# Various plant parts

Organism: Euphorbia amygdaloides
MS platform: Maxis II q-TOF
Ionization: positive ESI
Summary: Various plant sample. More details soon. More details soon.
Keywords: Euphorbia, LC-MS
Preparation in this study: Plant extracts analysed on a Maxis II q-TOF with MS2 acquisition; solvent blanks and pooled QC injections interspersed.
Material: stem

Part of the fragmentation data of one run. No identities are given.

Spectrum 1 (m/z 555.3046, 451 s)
	177.1289 100
	253.1237 52
	107.0494 50
	267.1388 33
	279.1401 15
	325.1441 13
	178.1321 12
	249.1296 11
	307.1331 11
	254.1275 10
	297.1492 9
	295.1335 8
	268.1432 7
	83.0851 6
	251.1434 6
	343.1544 6
	313.1433 5
	277.1225 5
	269.1539 4
	233.1223 4
	261.1275 4
	255.1356 4

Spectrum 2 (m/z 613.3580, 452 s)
	555.2925 100
	177.1287 45
	556.2981 39
	107.0489 19
	253.1233 17
	267.1393 12
	178.1347 7
	325.1473 7
	279.1373 5
	545.2818 5
	83.0856 5
	557.3049 5
	249.1289 4
	353.1707 4
	254.1307 4
	313.1767 4
	343.1504 3
	314.1813 3
	295.1685 3
	555.3503 3
	269.1711 3
	178.1151 3

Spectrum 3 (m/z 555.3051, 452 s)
	177.1292 100
	253.1245 49
	107.0492 45
	267.1395 38
	279.1389 15
	325.1451 15
	254.1270 13
	178.1333 12
	307.1340 11
	295.1334 9
	297.1488 9
	249.1283 9
	343.1546 8
	251.1442 8
	268.1444 6
	313.1435 5
	269.1511 5
	83.0856 5
	265.1229 4
	277.1228 4
	261.1276 4
	121.0655 3

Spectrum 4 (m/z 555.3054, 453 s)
	177.1290 100
	253.1238 53
	107.0492 48
	267.1390 34
	325.1445 14
	279.1387 13
	307.1356 12
	249.1292 12
	178.1329 11
	254.1270 9
	297.1499 9
	343.1558 7
	295.1326 7
	83.0850 7
	251.1427 6
	313.1451 6
	268.1445 6
	261.1277 5
	277.1237 5
	255.1385 4
	265.1229 4
	225.0934 4

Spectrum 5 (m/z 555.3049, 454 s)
	177.1288 100
	253.1244 49
	107.0495 47
	267.1398 38
	254.1279 15
	279.1400 14
	307.1342 14
	325.1449 14
	178.1324 10
	268.1426 9
	297.1506 9
	249.1293 8
	251.1458 7
	343.1547 7
	261.1304 7
	295.1343 6
	285.1522 5
	313.1450 5
	265.1226 5
	83.0849 5
	108.0521 4
	306.1700 4

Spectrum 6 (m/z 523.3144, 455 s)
	313.1807 100
	295.1704 25
	314.1844 23
	175.1128 15
	267.1744 12
	133.0650 12
	249.1669 8
	225.1251 7
	296.1722 6
	331.1913 6
	277.1570 6
	195.1217 6
	207.1184 5
	251.1452 5
	285.1873 5
	209.1008 5
	175.1361 5
	147.1182 4
	211.1131 4
	221.1285 4
	253.1229 4
	163.1138 4

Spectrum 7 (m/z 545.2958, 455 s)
	353.1732 100
	354.1752 24
	335.1623 7
	313.1844 5
	295.1578 4
	355.1776 4
	314.1860 3

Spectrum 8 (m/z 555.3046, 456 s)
	177.1286 100
	253.1230 70
	107.0484 46
	267.1386 39
	325.1408 22
	279.1364 16
	178.1323 13
	254.1285 13
	249.1264 12
	307.1345 12
	297.1504 10
	306.1722 10
	343.1544 10
	225.0926 10
	313.1764 8
	261.1284 8
	295.1346 8
	251.1473 8
	268.1405 6
	326.1436 6
	203.0699 6
	121.0638 5

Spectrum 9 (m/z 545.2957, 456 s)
	545.2882 100
	353.1721 92
	354.1778 19
	335.1609 10
	313.1760 4
	295.1639 4
	336.1674 3
	314.1834 2
	355.1871 2

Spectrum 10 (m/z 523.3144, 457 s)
	313.1823 100
	523.3068 85
	295.1709 28
	314.1826 23
	133.0665 22
	175.1132 18
	267.1756 12
	277.1600 8
	211.1142 8
	296.1748 7
	253.1227 7
	107.0495 6
	223.1112 6
	173.1004 5
	159.0839 5
	225.1269 5
	251.1448 5
	157.1045 5
	193.0962 5
	195.1201 4
	191.1077 4
	285.1840 4

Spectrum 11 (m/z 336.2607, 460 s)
	224.1305 100
	225.1312 11

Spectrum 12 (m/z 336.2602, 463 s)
	224.1299 100
	225.1314 11

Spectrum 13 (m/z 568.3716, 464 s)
	313.1784 100
	295.1711 87
	267.1759 55
	203.1453 33
	133.0661 27
	175.0775 25
	296.1719 23
	277.1610 20
	227.1074 18
	314.1820 17
	285.1854 17
	257.1173 15
	239.1083 13
	211.1142 13
	249.1666 12
	268.1791 12
	283.1729 12
	253.1231 12
	265.1628 11
	107.0487 11
	199.1117 11
	225.1262 11

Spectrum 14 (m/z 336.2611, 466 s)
	224.1298 100
	225.1348 14
	165.0941 5

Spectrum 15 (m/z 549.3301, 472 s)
	277.1589 100
	295.1691 55
	149.0963 48
	313.1797 39
	278.1627 21
	107.0481 18
	296.1706 14
	201.1273 10
	267.1770 8
	314.1811 8
	249.1626 7
	383.2179 5
	150.1016 4
	183.1189 3
	239.1092 3
	253.1208 3
	365.2117 3
	225.1292 3
	547.2987 3
	173.1332 2
	250.1665 2
	159.0820 2

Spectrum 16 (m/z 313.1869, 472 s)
	295.1667 100
	267.1733 67
	225.1288 58
	253.1244 50
	211.1144 49
	243.1400 48
	217.1227 44
	237.1284 43
	173.0951 42
	135.0795 38
	226.1318 37
	227.1122 37
	285.1818 34
	151.0778 32
	161.0913 30
	296.1778 30
	211.1460 29
	223.1107 28
	187.1087 25
	227.1458 25
	239.1424 25
	249.1608 24

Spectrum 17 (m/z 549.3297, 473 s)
	277.1589 100
	295.1704 65
	149.0969 48
	313.1810 34
	107.0492 25
	278.1640 23
	296.1758 14
	201.1288 12
	267.1744 9
	249.1641 7
	150.1035 6
	314.1855 6
	383.2241 5
	365.2130 4
	137.0973 3
	211.1128 3
	173.0992 3
	253.1201 3
	297.1756 3
	173.1316 2
	159.0813 2
	209.1348 2

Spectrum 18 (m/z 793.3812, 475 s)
	434.1960 100
	177.1291 96
	124.0407 37
	293.1558 30
	557.2289 26
	107.0498 24
	416.1844 22
	435.1991 22
	733.3440 21
	398.1783 19
	476.2078 18
	599.2321 17
	311.1642 15
	106.0287 12
	178.1319 11
	458.1960 11
	417.1926 8
	335.1682 7
	734.3535 7
	275.1458 7
	294.1559 6
	558.2351 6

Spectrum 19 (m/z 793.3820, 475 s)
	177.1292 100
	434.1965 96
	293.1548 34
	435.1995 31
	124.0399 30
	416.1872 29
	557.2289 28
	599.2372 26
	107.0496 24
	476.2073 22
	398.1743 21
	733.3451 21
	311.1652 20
	178.1326 14
	106.0301 13
	734.3513 12
	558.2314 10
	600.2416 10
	458.1978 9
	417.1887 8
	335.1666 7
	477.2108 7

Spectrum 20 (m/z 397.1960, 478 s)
	124.0401 100
	106.0289 50
	107.0495 32
	177.1306 28
	311.1667 19
	270.1118 19
	300.1245 16
	293.1519 14
	279.1202 13
	265.1602 7
	149.1327 7
	225.1282 6
	125.0410 6
	199.1127 5
	275.1441 5
	178.1322 5
	253.1192 4
	108.0524 4
	121.0613 4
	291.1166 4
	271.1263 4
	312.1733 4

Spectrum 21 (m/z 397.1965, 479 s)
	124.0401 100
	106.0287 58
	177.1284 31
	107.0489 28
	311.1657 27
	270.1148 23
	293.1566 21
	279.1214 16
	300.1241 15
	265.1634 9
	107.0322 8
	125.0426 7
	275.1448 7
	225.1278 7
	312.1719 7
	149.1351 5
	313.1792 5
	83.0865 4
	171.1175 4
	173.0962 4
	147.0830 4
	253.1213 4

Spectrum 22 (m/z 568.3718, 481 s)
	295.1711 100
	313.1806 85
	267.1766 36
	133.0658 23
	203.1456 22
	314.1854 19
	107.0488 19
	285.1833 18
	296.1754 18
	277.1584 16
	283.1694 15
	225.1299 15
	227.1101 14
	211.1153 13
	175.0757 13
	171.1183 11
	401.2346 11
	255.1424 11
	253.1235 10
	147.0795 10
	109.1006 10
	237.1266 9

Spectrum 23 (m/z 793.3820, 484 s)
	177.1288 100
	434.1963 86
	293.1547 30
	124.0397 28
	557.2274 26
	435.1999 25
	416.1850 25
	107.0490 24
	599.2377 23
	733.3454 20
	398.1746 18
	476.2052 18
	311.1649 17
	178.1323 13
	106.0285 10
	734.3481 9
	458.1964 8
	600.2421 8
	539.2184 8
	558.2297 7
	417.1913 6
	335.1639 6

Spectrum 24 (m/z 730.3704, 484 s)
	434.1963 100
	177.1281 45
	435.1990 27
	124.0396 25
	293.1549 20
	311.1651 18
	494.2182 16
	476.2099 16
	107.0490 13
	416.1857 9
	106.0281 8
	536.2233 7
	353.1743 6
	178.1324 5
	477.2108 5
	371.1834 5
	225.1261 4
	295.1345 4
	495.2191 4
	294.1624 4
	312.1686 3
	670.3358 3

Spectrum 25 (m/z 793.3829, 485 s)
	177.1291 100
	434.1966 90
	293.1545 32
	124.0398 31
	435.1980 28
	557.2268 27
	599.2375 25
	416.1859 25
	107.0491 24
	733.3465 20
	476.2063 20
	398.1748 20
	311.1647 16
	178.1316 13
	106.0286 12
	558.2294 10
	734.3480 9
	600.2392 9
	539.2176 9
	458.1948 8
	294.1570 6
	477.2092 6

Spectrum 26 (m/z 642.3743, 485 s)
	371.1865 100
	311.1642 72
	293.1553 32
	372.1860 19
	177.1279 18
	265.1617 17
	312.1656 12
	283.1712 10
	161.0980 9
	353.1716 8
	275.1437 7
	247.1531 6
	107.0507 5
	255.1786 5
	294.1566 5
	143.0835 5
	223.1109 4
	237.1644 4
	249.1140 4
	215.1095 4
	189.0897 4
	251.1422 4

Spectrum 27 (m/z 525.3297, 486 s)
	313.1800 100
	295.1689 39
	314.1838 19
	267.1740 16
	177.1280 15
	107.0500 14
	211.1147 13
	523.2993 12
	253.1229 10
	251.1419 10
	277.1622 9
	249.1623 8
	239.1064 8
	239.1783 8
	285.1835 8
	296.1768 8
	225.1323 8
	159.0801 7
	295.2104 7
	197.0981 6
	83.0845 5
	183.1178 4

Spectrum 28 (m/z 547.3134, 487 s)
	353.1743 100
	354.1791 24
	335.1612 14
	545.2887 4
	355.1721 3
	295.1729 2
	313.1878 2

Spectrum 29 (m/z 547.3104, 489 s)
	547.3036 100
	353.1736 86
	354.1739 18
	335.1662 7
	313.1815 7
	295.1721 4
	355.1762 3
	336.1707 2

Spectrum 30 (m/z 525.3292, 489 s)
	313.1810 100
	295.1734 51
	107.0499 20
	314.1852 15
	251.1432 14
	267.1749 14
	296.1736 10
	225.1284 10
	253.1223 9
	177.1294 9
	249.1680 8
	285.1837 8
	331.1927 8
	163.1162 7
	193.0896 7
	211.1133 7
	197.1002 7
	277.1601 7
	253.1566 7
	239.1501 7
	269.1557 6
	297.1815 6

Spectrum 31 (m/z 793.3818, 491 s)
	177.1299 100
	434.1960 70
	293.1559 33
	124.0402 27
	435.2029 23
	107.0491 23
	398.1750 18
	476.2054 17
	416.1899 16
	599.2353 16
	557.2278 14
	311.1660 13
	178.1313 12
	733.3517 11
	793.3708 10
	106.0287 9
	458.1993 8
	294.1571 5
	399.1828 5
	335.1658 5
	610.3180 5
	539.2143 5

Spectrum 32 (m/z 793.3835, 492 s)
	434.1977 100
	177.1295 100
	293.1534 31
	435.1996 28
	107.0496 25
	124.0398 24
	733.3478 24
	476.2063 21
	398.1752 19
	416.1877 18
	557.2274 18
	311.1633 16
	599.2375 14
	178.1322 14
	458.1983 11
	106.0291 10
	539.2145 9
	734.3427 8
	335.1626 8
	558.2349 7
	477.2184 7
	459.2019 6

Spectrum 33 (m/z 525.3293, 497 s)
	525.3216 100
	313.1819 99
	295.1713 40
	177.1296 26
	314.1856 23
	267.1777 17
	277.1603 10
	107.0495 9
	285.1877 9
	251.1446 9
	296.1734 8
	211.1131 8
	225.1298 8
	207.1192 7
	249.1672 7
	193.0882 7
	159.0833 6
	197.1349 5
	331.1914 5
	253.1230 4
	175.0789 4
	209.0973 4

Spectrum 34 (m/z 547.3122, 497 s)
	547.3044 100
	353.1743 84
	354.1771 20
	313.1801 14
	335.1669 7
	295.1728 7
	355.1833 3
	267.1754 2
	131.0487 2
	211.1125 2
	159.0824 2
	107.0507 2
	249.1675 2

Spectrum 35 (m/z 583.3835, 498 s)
	295.1705 100
	313.1822 76
	267.1776 71
	227.1066 24
	277.1620 17
	177.1283 17
	211.1122 12
	225.1294 12
	197.1347 11
	107.0494 10
	175.0776 9
	285.1875 9
	171.1162 9
	296.1711 9
	373.2030 9
	249.1666 9
	239.1125 8
	355.1947 8
	255.1381 8
	314.1855 8
	253.1559 8
	253.1220 7

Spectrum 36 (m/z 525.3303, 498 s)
	525.3226 100
	313.1823 92
	295.1721 43
	177.1289 24
	314.1855 20
	267.1768 19
	296.1748 11
	107.0494 10
	277.1611 8
	285.1872 8
	251.1435 8
	249.1656 8
	193.0887 7
	225.1297 7
	331.1920 7
	211.1142 7
	253.1243 6
	207.1192 6
	159.0816 6
	175.0777 5
	209.0999 4
	237.1303 4

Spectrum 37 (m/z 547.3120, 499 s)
	547.3039 100
	353.1746 88
	313.1824 31
	354.1779 18
	295.1716 11
	335.1622 9
	267.1761 7
	249.1649 3
	225.1289 3
	159.0795 3
	314.1850 3
	277.1616 3
	285.1852 2
	251.1442 2
	253.1260 2
	211.1143 2
	107.0856 2
	201.1290 2
	107.0514 2

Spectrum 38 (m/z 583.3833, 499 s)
	295.1709 100
	267.1763 74
	313.1797 64
	177.1287 29
	227.1080 19
	277.1602 18
	296.1758 17
	225.1286 14
	239.1836 14
	268.1802 13
	107.0489 13
	249.1650 13
	314.1837 12
	285.1894 10
	211.1139 10
	175.0802 10
	171.1160 10
	253.1228 10
	197.1351 7
	237.1280 7
	355.1906 6
	239.1094 6

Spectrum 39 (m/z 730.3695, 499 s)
	177.1296 100
	434.1976 46
	293.1548 36
	335.1651 32
	107.0502 22
	311.1682 20
	124.0392 18
	670.3365 16
	435.2011 15
	178.1319 13
	476.2065 11
	671.3417 9
	353.1778 8
	336.1722 7
	416.1848 7
	371.1855 6
	294.1586 6
	275.1462 5
	458.1952 4
	265.1629 4
	312.1691 4
	494.2199 4

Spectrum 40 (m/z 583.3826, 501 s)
	295.1723 100
	267.1763 71
	313.1812 54
	177.1287 31
	277.1610 18
	296.1735 17
	227.1079 17
	225.1274 13
	239.1830 11
	314.1855 11
	268.1796 11
	253.1242 10
	107.0495 9
	211.1147 9
	249.1682 9
	197.1336 9
	171.1197 8
	285.1869 7
	239.1084 7
	175.0778 7
	255.1422 7
	173.0973 6

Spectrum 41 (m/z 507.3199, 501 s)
	177.1299 100
	313.1806 92
	295.1708 91
	267.1769 33
	107.0496 26
	314.1871 20
	277.1593 18
	178.1333 16
	296.1742 16
	285.1840 15
	489.3009 13
	255.1396 11
	253.1227 10
	225.1286 9
	268.1809 9
	239.1116 9
	237.1289 8
	123.0801 8
	490.3015 8
	283.1733 7
	227.1419 6
	227.1105 6

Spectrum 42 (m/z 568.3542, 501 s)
	357.1874 100
	295.1708 89
	313.1820 59
	267.1765 37
	356.1908 26
	358.1910 24
	296.1741 23
	551.3174 22
	353.1714 18
	277.1599 15
	177.1290 12
	329.1949 12
	225.1301 11
	314.1860 11
	253.1232 11
	339.1767 10
	249.1670 9
	239.1830 8
	207.1202 8
	552.3220 8
	179.0920 8
	211.1145 8

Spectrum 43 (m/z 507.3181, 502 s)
	177.1293 100
	295.1708 89
	313.1823 80
	267.1755 29
	296.1732 23
	107.0493 19
	314.1843 18
	489.3016 17
	285.1855 15
	277.1603 15
	507.3151 13
	255.1405 12
	178.1335 10
	253.1226 9
	283.1703 9
	225.1306 8
	268.1798 8
	271.1345 7
	237.1280 7
	253.1582 6
	249.1647 6
	227.1436 6

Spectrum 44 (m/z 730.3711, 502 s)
	177.1293 100
	434.1977 63
	293.1550 37
	335.1654 27
	107.0496 26
	124.0404 23
	311.1664 19
	476.2095 15
	178.1330 13
	670.3362 12
	435.2005 12
	353.1772 11
	671.3411 7
	265.1591 7
	294.1577 7
	416.1836 7
	275.1449 6
	371.1886 6
	83.0846 5
	494.2147 5
	312.1697 5
	458.2022 5

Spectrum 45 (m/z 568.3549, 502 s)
	357.1887 100
	295.1714 80
	313.1800 46
	267.1774 34
	356.1940 24
	296.1742 23
	551.3159 20
	358.1932 15
	277.1580 15
	329.1913 15
	253.1212 12
	353.1740 12
	225.1301 12
	239.1803 11
	177.1302 11
	314.1837 10
	207.1205 9
	339.1764 9
	179.0881 9
	552.3196 8
	249.1659 8
	359.1866 8

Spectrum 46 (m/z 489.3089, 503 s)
	177.1294 100
	107.0499 25
	178.1333 16
	295.1702 7
	471.2892 5
	83.0853 5
	299.1505 4
	267.1775 4
	108.0504 3
	183.0648 2
	321.1442 2
	277.1667 2

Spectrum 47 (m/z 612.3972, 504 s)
	313.1814 100
	88.0755 94
	314.1832 26
	295.1703 19
	547.3046 9
	267.1798 8
	353.1719 7
	89.0783 5
	296.1712 5
	525.3188 5
	285.1859 5
	268.1836 4
	217.1294 4
	331.1905 4
	211.1078 4
	171.0845 4
	253.1252 4
	197.1372 3
	203.1454 3
	199.1161 3
	193.0922 3
	278.1656 3

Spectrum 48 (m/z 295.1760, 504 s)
	295.1720 100
	267.1754 40
	253.1237 25
	211.1126 17
	277.1585 16
	249.1669 15
	239.1050 11
	171.0829 10
	199.1134 10
	119.0936 9
	237.1331 9
	225.1425 8
	161.0631 8
	207.1209 8
	221.1305 7
	183.1207 7
	227.1096 7
	268.1753 7
	239.1396 7
	157.1004 6
	131.0850 6
	221.1386 6

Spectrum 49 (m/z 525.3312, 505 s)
	525.3234 100
	313.1826 98
	295.1717 51
	177.1296 24
	267.1765 21
	314.1854 21
	277.1613 12
	296.1758 10
	193.0896 10
	285.1873 10
	225.1293 10
	251.1452 9
	107.0495 9
	175.0775 9
	249.1669 8
	331.1919 8
	159.0822 7
	207.1191 7
	253.1247 7
	211.1144 7
	139.1129 5
	239.1453 5

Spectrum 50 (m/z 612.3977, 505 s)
	313.1812 100
	88.0760 81
	314.1860 20
	295.1718 17
	547.3019 7
	353.1764 7
	296.1823 5
	267.1781 5
	268.1804 4
	121.0689 4
	177.1276 3
	217.1221 3
	239.1835 3
	315.1906 3
	329.1735 3
	313.2403 3
	107.0842 3
	285.1870 3
	277.1603 3
	255.1369 2
	331.1924 2

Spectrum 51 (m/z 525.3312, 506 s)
	525.3237 100
	313.1825 95
	295.1721 49
	177.1297 25
	314.1858 22
	267.1767 21
	296.1749 12
	193.0889 12
	277.1611 11
	225.1295 11
	251.1460 9
	285.1867 9
	107.0495 9
	159.0821 8
	249.1664 8
	331.1920 8
	211.1142 8
	253.1243 7
	175.0779 7
	207.1191 7
	139.1133 6
	239.1458 5

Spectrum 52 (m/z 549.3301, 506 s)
	313.1822 100
	353.1746 70
	547.3041 62
	295.1720 54
	314.1848 26
	267.1769 22
	354.1780 20
	131.0502 12
	277.1607 11
	296.1745 10
	201.1292 9
	335.1649 9
	285.1869 8
	249.1667 8
	159.0837 8
	211.1142 8
	107.0494 8
	251.1460 7
	225.1317 7
	239.1461 7
	253.1269 7
	107.0855 6

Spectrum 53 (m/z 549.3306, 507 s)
	313.1820 100
	547.3038 55
	353.1740 55
	295.1714 41
	314.1857 22
	267.1760 17
	354.1779 16
	277.1611 14
	131.0509 13
	201.1303 11
	193.0874 9
	225.1288 8
	159.0824 8
	296.1763 8
	251.1436 7
	249.1660 7
	285.1867 7
	207.1193 7
	107.0865 6
	335.1619 6
	107.0496 6
	253.1239 5

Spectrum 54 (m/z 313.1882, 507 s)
	295.1716 100
	267.1760 53
	123.0815 49
	225.1299 47
	253.1236 36
	207.1192 30
	211.1142 29
	197.1342 26
	277.1620 25
	183.1188 24
	171.0819 23
	249.1673 22
	285.1878 20
	123.0449 20
	217.1245 20
	199.1135 20
	159.0823 18
	163.1126 18
	296.1758 17
	171.1189 17
	191.1082 17
	173.0977 16

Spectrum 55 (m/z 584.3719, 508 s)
	295.1716 100
	267.1765 72
	313.1821 43
	177.1289 28
	227.1090 21
	296.1746 20
	277.1611 19
	268.1792 15
	225.1295 15
	249.1667 13
	239.1819 12
	253.1252 12
	107.0489 10
	314.1861 10
	211.1146 9
	355.1934 8
	239.1069 7
	175.0777 7
	237.1291 7
	197.1348 6
	285.1875 6
	171.1182 6

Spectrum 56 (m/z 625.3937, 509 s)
	102.0915 100
	313.1805 60
	295.1712 50
	314.1862 29
	311.1664 17
	337.1855 15
	277.1690 14
	625.3898 13
	296.1843 13
	187.1102 12
	109.1036 11
	124.0388 10
	157.1026 9
	607.2246 8
	107.0849 7
	177.1263 6
	133.0690 6
	325.1861 6
	145.1176 6
	375.1689 6
	239.1825 6
	580.2358 5

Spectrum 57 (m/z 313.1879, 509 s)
	295.1717 100
	267.1752 60
	123.0813 57
	225.1304 44
	211.1143 41
	253.1243 35
	207.1191 33
	217.1241 31
	199.1138 30
	277.1600 26
	171.0823 26
	285.1870 25
	197.1353 23
	159.0822 22
	163.1127 19
	123.0456 19
	107.0864 19
	296.1735 19
	147.0823 18
	161.0986 17
	183.1183 17
	173.0980 17

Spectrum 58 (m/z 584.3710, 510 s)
	295.1714 100
	267.1768 77
	313.1814 48
	177.1296 30
	296.1740 21
	227.1093 20
	277.1610 19
	268.1786 14
	225.1301 14
	239.1819 13
	249.1655 12
	253.1253 10
	314.1861 10
	211.1149 9
	107.0495 8
	175.0765 8
	239.1104 7
	197.1346 7
	285.1862 6
	199.1128 6
	237.1287 6
	171.1196 5

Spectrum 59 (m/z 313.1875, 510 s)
	295.1721 100
	267.1764 61
	225.1303 48
	123.0814 47
	211.1143 37
	207.1197 37
	253.1248 33
	217.1245 27
	199.1150 24
	197.1341 22
	285.1870 22
	296.1757 22
	171.0827 20
	183.1200 19
	123.0462 19
	159.0808 18
	277.1606 17
	163.1139 17
	145.1016 17
	173.0982 16
	235.1146 15
	249.1646 14

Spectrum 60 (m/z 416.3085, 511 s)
	153.0565 100
	227.1302 85
	283.1924 33
	171.0664 32
	339.2560 18
	228.1329 15
	154.0598 10
	284.1992 7
	399.2767 6
	172.0700 3
	340.2574 3
